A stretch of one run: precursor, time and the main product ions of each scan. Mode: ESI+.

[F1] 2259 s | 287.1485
54.929 20
56.985 14
62.954 15
67.007 11
70.929 13
72.936 13
81.035 19
83.043 15
95.047 16
97.058 14
99.000 100
106.986 15
108.950 32
111.093 59
116.922 16
121.045 14
123.143 17
135.095 19
142.965 16
146.979 14
149.086 12
161.146 27
163.011 23
173.890 11
175.059 18
189.056 17
199.186 14
203.179 13
217.171 19
223.022 14
225.217 13
227.079 28
229.058 12
231.134 13
241.229 17
269.035 35

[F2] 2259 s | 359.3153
54.963 7
56.924 14
70.988 8
81.009 7
83.115 5
85.095 8
94.982 9
97.064 6
99.056 100
100.039 44
148.954 3
177.017 7
226.179 3
270.147 15
341.263 14

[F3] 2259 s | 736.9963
184.117 62
324.275 23
369.041 25
372.696 27
384.750 53
424.894 23
425.758 26
426.897 81
439.732 22
440.771 26
468.704 69
469.117 83
472.992 17
482.947 26
484.120 42
484.818 40
496.136 26
510.694 42
511.116 69
512.898 23
515.159 44
525.780 52
537.987 60
545.802 19
553.007 100
553.910 17
574.896 17
608.511 17
617.073 42
619.544 20
619.876 35
620.179 30
631.147 18
658.859 76
659.236 63
695.264 21

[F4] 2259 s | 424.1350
56.895 6
89.055 9
99.092 100
110.077 3
142.032 7
202.060 5
238.980 8
252.240 3
257.074 4
281.056 4
284.785 4
306.159 3
339.158 4
353.126 4
354.016 23
355.738 6
358.425 5
367.909 5
368.367 4
381.685 3
382.018 3
406.138 10
407.202 3

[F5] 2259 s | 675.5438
86.032 3
124.961 4
183.783 3
184.106 100
228.817 4
321.137 4
355.854 8
383.964 9
398.857 4
399.831 4
425.733 4
426.344 6
426.854 3
439.086 3
441.165 4
454.920 4
468.026 13
468.937 3
509.791 7
510.867 4
523.861 4
525.200 8
538.847 4
551.935 18
616.304 6
657.565 7
675.541 69

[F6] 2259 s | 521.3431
57.037 4
69.036 6
81.063 4
83.096 9
85.098 13
86.072 9
95.069 11
97.081 9
102.101 22
104.064 37
105.052 18
121.160 4
125.047 4
148.983 14
151.135 4
184.077 66
185.120 12
216.049 10
223.039 13
225.179 4
251.156 6
265.035 7
284.700 4
299.079 13
300.172 11
300.915 19
313.106 9
342.956 4
347.268 5
377.369 7
381.268 6
383.835 4
417.019 5
444.229 4
503.342 18
521.349 100

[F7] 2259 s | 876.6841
85.117 4
95.030 3
96.983 3
104.006 5
184.110 100
306.098 6
339.223 3
450.473 5
506.906 4
577.499 18
577.891 4
591.634 3
603.513 4

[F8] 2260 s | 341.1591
54.970 12
57.008 27
66.909 3
69.025 3
71.055 11
73.025 64
81.036 10
83.097 7
85.098 9
91.037 100
93.050 4
95.075 10
97.008 6
99.095 58
109.065 6
123.084 7
149.000 3
215.107 3
285.128 8
323.366 4
324.930 30

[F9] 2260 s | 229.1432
54.930 36
56.931 19
66.888 10
69.004 49
70.935 18
72.980 8
81.051 8
82.986 16
85.115 5
88.005 31
88.936 6
92.991 5
95.038 15
97.070 8
100.040 100
101.093 7
104.986 18
107.044 5
108.101 39
111.011 10
113.055 5
114.105 22
115.080 31
119.057 9
123.113 12
131.164 9
141.037 8
144.977 6
146.970 8
150.957 24
154.968 5
159.030 7
173.066 7
183.081 9
187.199 6
211.032 13

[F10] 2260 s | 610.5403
67.011 1
73.087 5
81.088 2
91.028 2
109.130 2
149.043 1
188.999 1
220.970 3
224.986 2
238.971 4
241.034 1
243.007 1
264.306 1
268.866 1
284.907 3
299.100 5
311.333 4
313.202 8
337.302 5
339.234 4
346.232 1
355.004 27
383.203 1
384.844 1
387.854 1
393.011 1
415.053 3
418.989 2
426.789 3
441.688 1
468.812 1
510.666 1
511.036 3
575.496 11
593.510 3
610.546 100

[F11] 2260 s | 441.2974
56.969 4
69.066 5
80.945 3
83.013 4
99.098 100
102.081 5
109.020 5
111.019 8
121.062 4
134.993 4
139.182 3
153.142 3
158.999 10
181.096 5
192.953 3
199.066 4
265.268 8
315.270 9
329.186 4
341.182 3
352.097 30
381.306 13
385.101 7
423.236 4

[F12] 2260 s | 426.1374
56.954 3
69.100 3
85.033 6
88.031 4
94.966 3
101.064 19
111.135 4
123.037 5
141.997 3
184.102 5
228.927 51
271.031 36
349.015 10
349.355 5
355.673 100
357.879 3
384.048 6
408.400 5
409.179 7

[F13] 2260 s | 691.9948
354.870 11
381.939 7
382.871 7
396.835 16
397.759 16
423.721 26
424.205 7
424.928 24
437.925 16
438.958 6
439.735 7
465.826 40
466.164 8
466.670 14
467.279 6
470.690 8
481.045 17
481.900 8
495.159 8
507.719 7
508.129 21
508.987 32
510.033 14
512.782 14
522.960 70
550.078 100
550.886 6
554.596 12
554.952 13
558.002 8
568.103 9
582.126 7
590.967 7
600.192 7
632.007 76
654.006 7

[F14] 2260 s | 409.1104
68.971 4
71.081 4
81.010 3
101.095 3
109.065 5
167.090 4
188.968 3
210.940 4
228.961 100
230.973 3
271.003 66
285.016 5
349.133 3
352.805 4
353.241 3
357.049 4
376.097 3
381.342 3

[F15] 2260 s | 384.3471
56.916 9
58.027 3
59.000 15
68.929 4
70.953 6
81.022 5
83.092 6
84.067 4
85.076 8
95.087 5
97.060 7
102.107 7
116.977 8
135.043 3
153.118 4
184.156 5
202.009 8
284.188 4
303.119 3
304.036 4
324.136 4
327.116 5
328.133 10
338.150 5
356.761 100

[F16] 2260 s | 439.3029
102.042 6
148.843 3
327.098 86
379.178 9
379.806 3
383.080 100
421.107 5

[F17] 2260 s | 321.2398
54.998 15
56.990 28
66.980 16
69.081 45
70.989 28
74.987 8
81.022 49
83.006 30
85.054 13
95.066 58
96.869 20
99.010 100
102.140 25
109.122 53
111.105 26
117.041 9
121.078 37
123.129 31
125.047 8
135.152 18
139.143 12
149.127 41
151.128 7
162.825 13
165.193 14
166.950 10
193.206 12
203.145 8
205.150 11
226.962 11
237.246 12
260.976 10
285.236 8
293.172 10
302.864 15
303.208 43

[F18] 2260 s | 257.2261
54.940 37
57.058 100
67.052 14
69.040 24
81.035 20
83.095 11
84.991 26
91.032 18
93.087 12
95.068 47
99.094 17
103.079 31
105.007 16
108.074 40
109.048 22
113.027 12
121.073 29
129.036 13
131.052 16
133.116 21
135.143 11
136.043 13
141.112 23
142.145 34
147.053 21
155.155 12
158.959 21
173.029 28
182.952 33
186.815 11
187.143 16
197.117 29
200.831 20
201.252 28
229.118 24
239.201 13

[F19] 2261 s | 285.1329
57.008 43
62.953 23
66.966 15
69.087 12
71.067 27
81.060 14
83.108 9
83.998 16
88.123 61
88.961 24
90.099 9
95.056 13
97.084 12
99.134 97
108.975 10
117.001 10
123.150 15
125.065 20
142.037 100
143.022 88
144.075 83
145.100 17
155.036 18
159.858 10
160.961 18
173.045 12
187.139 11
211.050 9
213.266 14
215.992 11
223.012 9
243.105 20
257.261 10
267.205 22
268.862 47
270.945 14

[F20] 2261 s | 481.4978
56.942 14
66.951 5
68.963 8
71.077 6
81.006 6
82.996 8
97.111 6
103.010 9
109.011 5
113.082 8
123.046 18
136.061 4
142.117 11
142.880 4
149.154 4
225.187 5
228.940 9
257.199 17
284.294 7
323.212 6
340.281 7
353.971 4
355.818 8
360.970 4
371.696 6
372.206 4
396.691 3
397.778 72
398.243 17
398.869 4
421.079 18
421.379 100
425.822 6
427.768 7
445.299 9
463.353 4

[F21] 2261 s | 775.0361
184.045 14
239.118 6
314.348 49
315.345 100
355.793 21
383.676 12
384.068 11
399.004 6
400.085 8
425.830 49
440.799 16
441.768 6
466.822 7
467.702 25
468.042 21
482.795 27
494.846 11
509.046 10
509.901 67
510.428 10
512.841 6
513.889 54
525.983 28
535.829 9
536.852 5
540.994 10
541.993 46
551.916 18
563.264 5
563.833 12
577.902 42
590.975 23
605.026 31
609.943 5
714.903 43
715.271 12

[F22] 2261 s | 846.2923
86.119 16
91.120 5
148.959 27
167.041 19
183.215 9
184.106 28
220.996 95
224.217 5
224.996 61
227.007 11
239.091 100
281.176 14
285.021 5
286.293 44
295.067 57
298.675 7
299.072 45
300.685 5
312.982 14
355.042 10
369.055 37
369.419 18
385.181 4
517.773 7
523.368 6
527.562 5
537.813 7
549.703 5
553.298 5
590.375 5
596.272 5
625.984 4
641.555 6
663.374 6
673.141 7
814.005 4

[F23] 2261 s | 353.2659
54.989 25
56.965 100
58.949 29
66.943 26
69.002 54
71.072 36
83.033 57
90.044 19
95.042 23
97.055 21
99.036 93
100.042 30
105.120 25
109.076 23
111.122 43
118.995 19
120.965 38
123.145 30
135.166 24
145.986 22
153.022 19
165.055 31
183.163 23
209.028 26
215.186 20
230.148 27
232.948 34
249.212 25
253.292 17
265.223 21
291.240 28
293.302 26
297.339 18
311.306 20
317.387 34
335.165 40

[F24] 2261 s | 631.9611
264.312 39
353.427 12
353.765 19
354.404 19
354.974 25
380.919 17
381.772 80
382.970 48
396.961 25
397.468 27
397.878 15
423.815 79
424.351 13
424.899 45
427.702 12
438.722 38
439.144 20
439.992 14
441.991 19
461.945 17
465.834 76
466.934 29
480.107 13
481.231 19
481.898 33
484.015 16
495.115 14
507.920 74
508.339 14
508.872 33
509.389 22
512.854 16
522.955 53
550.021 100
568.003 18
581.904 14

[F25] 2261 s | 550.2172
167.118 4
221.059 6
222.005 5
223.035 5
225.068 4
226.167 7
227.090 4
239.015 7
240.108 11
241.060 8
242.155 3
297.170 5
298.022 4
299.948 5
301.914 4
355.938 4
356.659 42
372.207 4
383.682 5
384.141 4
384.776 100
425.786 3
426.793 70
468.824 47
497.269 6
510.935 23

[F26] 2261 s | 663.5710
413.731 4
439.311 16
495.299 100
497.973 6
512.847 8
539.911 9
551.380 77
607.483 40
621.864 6
663.567 18

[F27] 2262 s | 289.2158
54.909 30
56.950 49
64.906 18
67.016 16
69.055 46
71.035 17
80.997 32
85.088 32
95.071 46
99.087 87
104.965 19
107.109 44
109.016 55
119.076 24
121.094 100
123.119 44
131.118 18
135.039 22
137.021 17
145.105 17
148.847 18
151.059 28
173.105 21
175.198 25
177.165 19
179.009 20
187.076 21
189.180 22
191.098 34
226.887 23
228.977 30
243.247 42
247.127 30
261.110 19
270.826 17
271.211 71

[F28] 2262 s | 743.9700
183.946 34
227.002 13
239.047 6
243.043 9
254.807 8
271.078 22
355.026 7
356.918 11
359.045 9
385.105 6
399.732 14
411.900 6
412.666 29
413.048 11
427.776 36
428.933 7
453.754 12
454.795 37
455.134 13
469.490 10
469.910 26
483.831 16
485.694 7
495.805 7
496.770 60
497.256 6
510.843 15
511.816 100
525.988 20
538.555 6
538.966 74
578.595 6
578.954 12
619.854 8
620.851 87
701.955 15

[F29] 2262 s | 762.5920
86.058 4
184.082 100
184.987 24
186.055 12
762.584 9

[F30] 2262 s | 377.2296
57.046 8
72.929 4
80.882 4
82.987 6
90.911 5
93.025 7
102.072 70
105.006 8
112.864 6
116.861 6
129.080 4
134.873 5
149.143 9
157.159 6
163.881 8
166.142 4
179.086 15
183.788 4
196.130 6
210.106 6
226.980 4
238.942 4
259.096 5
264.155 7
266.108 4
272.139 6
273.888 6
274.221 14
281.272 4
300.160 14
315.091 8
335.066 7
336.161 100
360.160 8
360.841 4
363.358 6

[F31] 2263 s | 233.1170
54.976 15
56.958 100
58.977 17
69.052 25
70.988 12
74.067 14
81.017 16
83.103 8
87.041 8
93.053 16
95.123 17
105.053 28
107.070 18
109.009 17
119.051 14
121.027 21
123.157 7
128.130 8
130.025 8
131.079 7
135.095 28
137.038 13
145.003 18
147.126 9
159.041 23
163.042 24
173.087 17
174.938 12
176.892 59
178.098 19
187.021 10
189.040 9
191.092 47
205.167 14
215.183 19
217.064 8

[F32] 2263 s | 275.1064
69.024 5
76.960 3
84.955 4
89.010 7
92.936 5
96.984 5
105.022 100
107.082 10
109.105 18
110.983 17
119.083 9
121.043 9
122.993 22
127.136 4
133.129 3
135.004 8
145.004 3
147.021 7
149.117 16
151.155 5
159.117 6
161.052 6
163.065 10
165.064 11
173.012 7
175.228 4
177.123 5
187.100 7
197.101 42
201.175 16
215.233 3
217.178 5
218.877 4
257.247 41

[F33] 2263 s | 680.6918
266.258 5
284.296 4
294.342 8
312.202 7
368.315 8
369.260 9
439.190 4
495.194 22
514.729 3
530.007 3
551.404 33
556.825 5
607.481 28
644.662 5
662.751 100
663.559 21

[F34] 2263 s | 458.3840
57.014 10
70.968 11
73.961 11
80.972 7
85.027 8
88.057 39
109.033 24
127.065 100
138.973 12
153.016 19
167.129 8
171.082 5
180.809 6
181.136 28
197.047 6
198.916 11
203.137 27
204.039 5
211.868 5
215.966 5
216.929 8
227.948 6
243.251 9
285.004 13
315.061 7
346.315 9
354.765 6
356.103 10
358.799 5
359.279 6
390.042 6
399.676 8
402.365 12
405.312 11
413.272 5
433.030 6

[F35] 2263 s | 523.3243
57.004 13
69.030 5
71.088 8
80.988 16
83.086 18
85.075 15
95.096 20
97.073 13
104.027 74
109.124 17
111.128 7
115.123 5
151.059 6
184.004 100
185.126 27
225.017 7
226.856 6
267.009 8
286.161 5
342.016 5
355.388 5
358.946 13
360.061 6
365.109 6
381.152 8
389.352 6
404.487 5
412.206 7
417.274 5
429.808 6
437.001 5
460.253 9
463.313 36
477.158 6
487.152 7
505.406 51

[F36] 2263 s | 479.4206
57.040 9
70.990 21
73.066 12
81.008 22
83.120 11
85.120 14
88.035 15
97.027 15
121.036 11
122.975 17
135.069 20
139.054 11
142.127 100
149.137 20
151.050 22
153.185 11
162.991 9
166.960 10
221.916 14
222.248 13
222.955 23
225.094 19
226.895 14
228.095 12
237.209 16
238.933 11
239.967 22
240.991 22
255.036 10
298.017 11
299.924 14
301.122 14
302.151 9
358.211 12
371.320 10
372.214 31

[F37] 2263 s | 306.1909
68.971 7
72.949 10
82.991 4
85.116 7
86.980 4
88.011 21
99.089 100
109.070 5
112.047 4
113.027 16
125.093 4
136.086 4
143.130 6
143.986 3
149.000 3
150.127 4
155.057 7
159.830 3
160.856 5
161.921 4
165.994 5
189.078 4
189.917 5
192.133 6
198.133 4
199.861 5
201.863 4
206.056 4
217.013 6
219.958 5
223.856 3
227.975 6
260.790 4
264.054 9
277.875 5
288.048 12

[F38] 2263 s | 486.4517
60.003 100
66.956 6
68.946 4
70.994 9
81.108 8
88.033 31
96.940 5
102.112 18
113.919 6
121.086 4
128.830 5
151.185 5
163.805 5
180.942 6
190.128 4
202.231 12
250.891 7
293.206 5
308.339 8
345.421 9
350.258 7
357.321 5
358.729 18
373.436 6
374.877 10
386.686 11
402.276 8
402.885 29
403.720 11
408.100 5
424.153 5
430.263 4
432.900 12
433.343 8
451.221 6
458.380 6

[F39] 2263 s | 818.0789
78.939 7
80.996 13
83.101 16
86.064 9
107.074 7
109.075 18
121.000 11
124.143 8
124.983 6
149.068 15
184.183 100
185.217 38
340.656 7
354.947 9
411.377 7
452.847 6
479.878 7
483.657 9
517.475 14
520.269 11
520.723 10
521.531 8
522.705 7
538.037 8
543.615 9
544.707 6
546.361 17
548.651 9
573.495 11
574.487 7
577.545 6
590.477 8
602.563 6
616.548 6
704.321 7
758.022 15

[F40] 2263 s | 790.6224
86.082 4
184.070 100
185.092 26
186.041 10
491.352 7
493.280 4
495.339 4
517.463 7
519.507 10
547.596 4
575.540 13
603.592 6
607.692 3
790.618 12

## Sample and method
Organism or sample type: Homo sapiens
Instrument: Orbitrap Eclipse
Preparation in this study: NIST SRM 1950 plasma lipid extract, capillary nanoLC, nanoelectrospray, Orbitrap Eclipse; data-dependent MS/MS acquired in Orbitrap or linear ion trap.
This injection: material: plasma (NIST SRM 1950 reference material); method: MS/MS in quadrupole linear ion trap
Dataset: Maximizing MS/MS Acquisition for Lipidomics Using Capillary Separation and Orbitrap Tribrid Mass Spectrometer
